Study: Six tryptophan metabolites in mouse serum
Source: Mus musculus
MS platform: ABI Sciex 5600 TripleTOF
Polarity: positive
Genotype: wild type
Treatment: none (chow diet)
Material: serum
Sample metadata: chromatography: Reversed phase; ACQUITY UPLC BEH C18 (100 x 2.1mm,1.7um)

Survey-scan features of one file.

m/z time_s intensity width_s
799.5986 1088 1.6e3 21
197.1520 1088 1.6e3 10
631.4853 1088 1.6e3 13
715.5422 1088 1.5e3 18
647.4787 1088 1.3e3 18
817.6081 1088 1.3e3 18
352.1673 1088 1.3e3 16
811.5992 1088 1.3e3 13
628.4270 1088 1.2e3 28
657.5001 1088 1.2e3 21
207.1724 1088 1.1e3 13
193.1573 1088 1.1e3 16
185.1521 1088 1.1e3 10
421.3281 1088 1.1e3 16
945.7243 1088 1.1e3 18
782.6387 1088 1.1e3 18
409.1598 1088 1.1e3 18
479.3324 1088 1.0e3 13
843.6204 1088 1.0e3 10
693.4525 1088 1.0e3 10
179.1419 1088 1.0e3 10
199.1665 1088 9.9e2 10
633.4985 1088 9.8e2 13
701.4531 1088 9.6e2 13
651.5114 1088 9.5e2 23
949.7619 1088 9.1e2 16
266.1705 1088 8.6e2 13
970.7312 1088 8.5e2 16
939.6725 1088 8.3e2 16
370.3521 1088 8.3e2 65
226.1812 1088 7.9e2 18
675.4741 1088 7.7e2 39
630.4281 1088 7.7e2 21
645.4635 1088 7.3e2 47
646.4665 1088 7.1e2 44
671.4772 1088 7.0e2 26
518.3197 1088 6.9e2 26
583.3209 1088 6.6e2 39
635.5180 1088 6.4e2 18
887.5553 1088 6.3e2 23
